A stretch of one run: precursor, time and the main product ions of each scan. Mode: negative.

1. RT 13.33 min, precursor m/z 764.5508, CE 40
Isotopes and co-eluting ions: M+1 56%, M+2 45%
Peak m/z: 105.860; 115.919; 158.975; 303.231; 348.740; 426.028; 531.616
height: 4.6; 100.0; 18.6; 6.3; 4.2; 4.9; 5.7

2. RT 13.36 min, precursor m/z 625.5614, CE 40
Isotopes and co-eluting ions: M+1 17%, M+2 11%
Peak m/z: 200.111; 227.203; 263.711; 387.439; 440.926; 463.246; 533.059
height: 82.6; 100.0; 79.3; 99.3; 79.5; 89.6; 88.7

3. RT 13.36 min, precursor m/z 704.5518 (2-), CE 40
Peak m/z: 140.010; 255.233; 256.237; 257.239; 283.263; 284.267; 285.271; 465.316; 466.321; 704.552
height: 4.6; 78.4; 82.1; 29.8; 7.5; 11.4; 4.2; 4.8; 4.4; 100.0

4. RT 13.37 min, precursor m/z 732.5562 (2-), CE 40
Peak m/z: 140.012; 196.038; 255.233; 269.248; 283.264; 297.279; 310.283; 697.050; 732.560; 1032.331
height: 3.1; 3.5; 100.0; 23.2; 21.2; 27.4; 3.4; 3.5; 56.9; 3.1

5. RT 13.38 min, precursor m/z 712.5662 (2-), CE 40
Peak m/z: 279.233; 432.327; 712.567
height: 100.0; 4.1; 36.2

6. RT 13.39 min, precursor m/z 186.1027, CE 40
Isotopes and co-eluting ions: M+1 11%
Peak m/z: 53.947; 92.994; 115.919; 116.994; 142.897; 145.075; 158.892; 166.992; 170.071; 186.103
height: 2.4; 2.4; 6.9; 4.2; 4.1; 5.4; 5.2; 2.6; 15.2; 100.0

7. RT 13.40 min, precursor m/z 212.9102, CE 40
Peak m/z: 68.994; 116.994; 118.923; 144.990; 164.996; 172.985; 173.001; 192.990; 212.911
height: 5.3; 4.2; 100.0; 3.1; 5.3; 3.9; 4.9; 14.7; 23.1

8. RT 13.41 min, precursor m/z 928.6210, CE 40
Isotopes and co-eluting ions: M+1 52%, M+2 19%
Peak m/z: 115.919; 158.974
height: 100.0; 21.3

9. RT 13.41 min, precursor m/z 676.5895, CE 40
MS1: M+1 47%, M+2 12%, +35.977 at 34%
Peak m/z: 51.075; 64.984; 71.975; 325.658; 333.312; 333.737; 376.359; 546.450; 630.587
height: 8.6; 8.6; 8.5; 11.7; 13.2; 10.6; 30.6; 11.0; 100.0

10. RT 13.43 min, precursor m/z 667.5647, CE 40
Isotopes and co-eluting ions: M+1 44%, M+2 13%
Peak m/z: 61.987
height: 100.0

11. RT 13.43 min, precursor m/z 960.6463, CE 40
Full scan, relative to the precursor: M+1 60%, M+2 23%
Peak m/z: 78.957; 115.919; 158.974; 327.234; 365.344; 900.652
height: 6.1; 100.0; 23.0; 10.0; 9.9; 10.7

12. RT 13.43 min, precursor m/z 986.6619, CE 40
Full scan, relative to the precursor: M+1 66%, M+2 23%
Peak m/z: 99.924; 115.919; 158.974; 316.668; 620.927; 776.464
height: 4.2; 100.0; 31.3; 4.0; 3.2; 3.7

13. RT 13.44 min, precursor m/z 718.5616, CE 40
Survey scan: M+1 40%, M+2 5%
Peak m/z: 60.939; 64.901; 68.994; 112.984; 222.184; 419.458; 448.964; 623.199; 638.517
height: 3.3; 3.4; 100.0; 71.6; 3.5; 3.7; 4.1; 4.7; 3.8

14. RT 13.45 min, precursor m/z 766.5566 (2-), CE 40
Peak m/z: 115.919; 116.920; 283.265; 303.233; 305.250; 306.518; 319.265; 333.282; 556.111; 766.557
height: 35.0; 26.2; 56.1; 73.4; 34.6; 15.9; 22.3; 16.2; 15.2; 100.0

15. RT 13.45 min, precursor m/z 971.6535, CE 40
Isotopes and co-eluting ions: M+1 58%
Peak m/z: 115.919; 158.974
height: 100.0; 31.9

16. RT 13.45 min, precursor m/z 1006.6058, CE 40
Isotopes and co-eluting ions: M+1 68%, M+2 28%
Peak m/z: 78.957; 89.924; 90.922; 90.932; 91.930; 107.925; 149.936; 192.928; 193.926; 900.577
height: 57.9; 20.2; 50.4; 94.8; 90.9; 33.9; 100.0; 31.5; 61.2; 45.7

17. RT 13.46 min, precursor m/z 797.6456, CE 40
Peak m/z: 78.957; 168.042; 797.657
height: 100.0; 20.3; 53.7

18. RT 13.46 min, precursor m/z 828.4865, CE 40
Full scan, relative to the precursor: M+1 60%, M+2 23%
Peak m/z: 78.958; 179.891; 188.841; 196.895; 281.248; 327.234; 353.216; 482.521; 761.890; 828.481
height: 94.7; 22.3; 16.4; 30.2; 32.2; 23.9; 16.0; 17.4; 17.3; 100.0

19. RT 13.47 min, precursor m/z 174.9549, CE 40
Peak m/z: 64.978; 79.056; 118.965; 127.045; 146.960; 147.887; 154.991; 174.955
height: 3.6; 3.5; 59.2; 4.3; 100.0; 3.9; 7.8; 5.4

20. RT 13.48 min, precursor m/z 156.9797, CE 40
Peak m/z: 113.925; 114.933
height: 100.0; 4.1

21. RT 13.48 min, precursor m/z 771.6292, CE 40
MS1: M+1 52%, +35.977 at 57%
Peak m/z: 78.957; 168.042; 771.641
height: 100.0; 20.3; 50.3

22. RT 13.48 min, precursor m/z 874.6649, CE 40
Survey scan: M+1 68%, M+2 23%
Peak m/z: 61.987; 78.958; 545.862; 633.475; 797.653
height: 100.0; 14.2; 3.1; 3.4; 6.6

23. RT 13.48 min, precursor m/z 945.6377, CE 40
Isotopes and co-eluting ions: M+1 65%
Peak m/z: 115.919; 116.927; 158.974
height: 100.0; 3.1; 34.0

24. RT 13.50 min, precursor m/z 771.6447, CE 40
Peak m/z: 78.957; 168.042; 771.641
height: 100.0; 20.0; 52.8

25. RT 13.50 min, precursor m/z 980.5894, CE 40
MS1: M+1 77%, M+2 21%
Peak m/z: 78.957; 90.922; 90.932; 91.930; 93.946; 107.925; 149.936; 192.929; 193.926; 874.557
height: 57.1; 46.8; 100.0; 92.8; 26.5; 36.7; 94.7; 35.5; 63.3; 28.6

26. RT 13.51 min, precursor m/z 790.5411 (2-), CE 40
Peak m/z: 140.010; 255.234; 283.238; 283.267; 327.233; 480.315; 505.499; 730.575; 790.543; 1034.621
height: 7.3; 8.0; 12.2; 59.9; 70.4; 13.0; 15.8; 32.1; 100.0; 6.0

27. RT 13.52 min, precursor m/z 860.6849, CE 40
Peak m/z: 78.957; 168.042; 255.233; 281.249; 283.264; 309.280; 337.312; 508.341; 800.620
height: 30.2; 7.9; 10.4; 4.0; 36.5; 100.0; 9.2; 3.5; 72.9

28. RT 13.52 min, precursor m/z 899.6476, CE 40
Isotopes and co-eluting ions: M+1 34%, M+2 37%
Peak m/z: 68.994; 78.957; 112.984; 168.041; 295.834; 371.809; 387.003; 564.995; 771.632
height: 12.6; 16.2; 100.0; 4.7; 5.1; 5.6; 6.2; 4.7; 9.1

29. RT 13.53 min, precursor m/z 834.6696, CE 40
Peak m/z: 78.957; 80.962; 168.042; 170.046; 255.233; 283.264; 311.296; 772.647; 773.646; 774.624
height: 100.0; 12.7; 18.9; 4.2; 32.7; 94.2; 19.3; 5.4; 7.0; 86.1

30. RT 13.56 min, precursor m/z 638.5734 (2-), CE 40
Peak m/z: 118.213; 196.764; 293.286; 294.966; 336.327; 347.188; 592.568; 638.578; 701.463; 1253.076
height: 5.9; 5.5; 6.0; 5.5; 25.6; 5.1; 100.0; 5.4; 5.3; 6.2

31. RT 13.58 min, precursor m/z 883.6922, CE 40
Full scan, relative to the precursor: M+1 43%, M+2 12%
Peak m/z: 78.957; 106.133; 127.911; 168.041; 180.916; 299.336; 338.294; 355.749; 390.378; 823.674
height: 100.0; 3.0; 3.2; 16.7; 3.0; 3.3; 3.2; 3.3; 3.2; 54.3

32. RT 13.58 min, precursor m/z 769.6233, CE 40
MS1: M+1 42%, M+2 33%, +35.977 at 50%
Peak m/z: 78.958; 140.011; 769.623
height: 100.0; 23.3; 53.7

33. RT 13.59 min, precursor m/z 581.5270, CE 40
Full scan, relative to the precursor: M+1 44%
Peak m/z: 95.581; 96.533; 96.594; 263.838; 535.519
height: 46.2; 38.5; 100.0; 40.7; 48.2

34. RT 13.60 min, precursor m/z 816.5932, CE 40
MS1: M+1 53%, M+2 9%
Peak m/z: 78.958; 115.920; 158.975; 242.216; 279.233; 283.243; 327.234; 506.363; 526.187; 816.595
height: 43.4; 78.3; 18.5; 8.1; 10.7; 21.4; 100.0; 13.3; 9.1; 25.7

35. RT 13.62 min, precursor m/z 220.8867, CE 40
Peak m/z: 98.948; 116.994; 133.044; 137.002; 152.047; 152.994; 154.992; 177.033; 192.988; 200.996
height: 100.0; 6.5; 5.0; 3.6; 4.0; 4.1; 18.4; 5.8; 4.4; 4.5

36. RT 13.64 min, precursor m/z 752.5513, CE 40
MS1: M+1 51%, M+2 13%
Peak m/z: 115.919; 158.975
height: 100.0; 26.0

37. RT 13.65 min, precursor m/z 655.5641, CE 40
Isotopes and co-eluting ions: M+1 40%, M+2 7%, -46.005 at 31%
Peak m/z: 61.987
height: 100.0

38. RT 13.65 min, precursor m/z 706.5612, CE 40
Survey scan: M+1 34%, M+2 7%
Peak m/z: 68.994; 112.984
height: 100.0; 93.3

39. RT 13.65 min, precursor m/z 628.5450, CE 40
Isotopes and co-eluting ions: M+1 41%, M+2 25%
Peak m/z: 72.017; 73.084; 259.112; 310.217; 326.190; 410.864
height: 71.6; 100.0; 95.1; 84.2; 86.1; 86.9

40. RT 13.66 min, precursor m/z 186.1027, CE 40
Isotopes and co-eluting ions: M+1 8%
Peak m/z: 96.948; 99.924; 115.919; 116.994; 127.888; 142.897; 145.076; 158.892; 170.072; 186.103
height: 2.9; 4.2; 5.6; 4.5; 2.5; 4.7; 6.3; 3.0; 27.5; 100.0

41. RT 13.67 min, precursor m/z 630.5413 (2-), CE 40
Peak m/z: 88.573; 126.239; 272.216; 747.638; 1149.969
height: 89.6; 94.9; 95.3; 96.9; 100.0

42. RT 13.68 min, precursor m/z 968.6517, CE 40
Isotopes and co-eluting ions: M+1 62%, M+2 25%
Peak m/z: 115.919; 158.974
height: 100.0; 25.8

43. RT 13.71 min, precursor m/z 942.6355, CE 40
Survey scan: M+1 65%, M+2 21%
Peak m/z: 115.919; 158.974
height: 100.0; 25.8

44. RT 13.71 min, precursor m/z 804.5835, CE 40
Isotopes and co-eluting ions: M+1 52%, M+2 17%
Peak m/z: 115.919; 116.927; 158.974; 329.249
height: 100.0; 3.2; 24.9; 5.3

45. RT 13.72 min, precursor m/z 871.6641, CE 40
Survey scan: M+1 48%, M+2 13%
Peak m/z: 61.987; 78.958; 152.995; 168.042; 175.122; 365.346; 742.581; 784.598; 808.659; 811.658
height: 100.0; 43.9; 6.3; 7.5; 3.6; 7.1; 4.2; 5.8; 4.1; 18.8

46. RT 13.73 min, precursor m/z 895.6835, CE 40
Peak m/z: 78.957; 99.929; 162.989; 166.925; 175.950; 317.169; 415.981; 495.693; 514.473; 808.598
height: 100.0; 36.4; 36.4; 40.4; 35.6; 39.9; 42.3; 45.0; 44.0; 48.8

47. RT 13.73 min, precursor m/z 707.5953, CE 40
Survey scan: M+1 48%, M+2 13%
Peak m/z: 61.987
height: 100.0

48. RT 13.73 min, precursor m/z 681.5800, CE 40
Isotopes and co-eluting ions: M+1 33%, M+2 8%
Peak m/z: 61.987
height: 100.0

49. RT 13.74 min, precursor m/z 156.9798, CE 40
Peak m/z: 113.925; 114.933
height: 100.0; 3.9

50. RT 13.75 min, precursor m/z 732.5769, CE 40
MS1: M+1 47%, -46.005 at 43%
Peak m/z: 68.994; 112.984
height: 100.0; 82.9

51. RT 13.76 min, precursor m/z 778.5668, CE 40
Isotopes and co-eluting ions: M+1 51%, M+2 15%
Peak m/z: 115.919; 116.927; 158.975
height: 100.0; 3.1; 25.2

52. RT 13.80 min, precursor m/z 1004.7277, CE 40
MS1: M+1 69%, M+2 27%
Peak m/z: 70.897; 71.012; 85.028; 89.023; 99.891; 101.023; 113.022; 622.545; 796.661; 958.720
height: 10.2; 17.4; 13.9; 14.4; 12.1; 22.3; 14.8; 12.6; 15.1; 100.0

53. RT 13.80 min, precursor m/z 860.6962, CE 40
Peak m/z: 78.957; 168.042; 224.069; 281.249; 283.265; 309.280; 311.295; 799.665; 800.667
height: 100.0; 24.3; 3.1; 11.2; 17.9; 42.7; 9.7; 4.3; 57.1

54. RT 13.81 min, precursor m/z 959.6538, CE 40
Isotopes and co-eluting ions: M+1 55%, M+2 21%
Peak m/z: 99.924; 115.919; 116.927; 158.974
height: 3.1; 100.0; 3.4; 34.0

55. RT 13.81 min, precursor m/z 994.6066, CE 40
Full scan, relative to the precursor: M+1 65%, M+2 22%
Peak m/z: 78.957; 90.922; 90.932; 91.930; 107.925; 109.940; 149.936; 192.928; 193.926; 888.578
height: 60.9; 49.8; 100.0; 87.8; 30.7; 24.4; 83.9; 30.2; 62.5; 32.2

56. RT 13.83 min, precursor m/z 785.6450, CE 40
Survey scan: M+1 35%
Peak m/z: 78.957; 168.042; 785.656
height: 100.0; 19.2; 52.1

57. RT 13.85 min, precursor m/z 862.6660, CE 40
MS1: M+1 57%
Peak m/z: 61.987; 78.958; 785.660
height: 100.0; 7.1; 7.8

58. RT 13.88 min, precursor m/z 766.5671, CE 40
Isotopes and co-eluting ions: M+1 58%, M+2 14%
Peak m/z: 115.919; 116.927; 132.922; 158.974; 303.233; 552.894
height: 100.0; 3.3; 4.0; 21.5; 3.1; 3.0

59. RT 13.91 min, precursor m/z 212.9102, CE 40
Peak m/z: 68.994; 112.984; 116.994; 118.923; 144.990; 164.996; 192.990; 212.910
height: 5.2; 5.3; 3.3; 100.0; 3.4; 3.6; 9.4; 29.5

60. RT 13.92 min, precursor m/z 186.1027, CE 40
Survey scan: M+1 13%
Peak m/z: 99.924; 115.919; 116.995; 127.888; 142.897; 145.076; 158.891; 166.992; 170.071; 186.103
height: 3.8; 27.4; 3.2; 2.4; 4.6; 4.8; 2.8; 3.8; 15.1; 100.0

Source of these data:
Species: Mus musculus
Mass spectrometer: Thermo Q Exactive Plus Orbitrap
Study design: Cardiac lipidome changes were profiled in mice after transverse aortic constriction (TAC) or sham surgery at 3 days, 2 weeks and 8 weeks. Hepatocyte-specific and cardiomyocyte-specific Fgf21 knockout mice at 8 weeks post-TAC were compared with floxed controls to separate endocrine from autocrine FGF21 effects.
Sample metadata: method: negative ion mode, reversed phase C18; genotype: Fgf21 floxed control (wild type); time: 2 weeks post-surgery; material: heart; treatment: transverse aortic constriction
Project: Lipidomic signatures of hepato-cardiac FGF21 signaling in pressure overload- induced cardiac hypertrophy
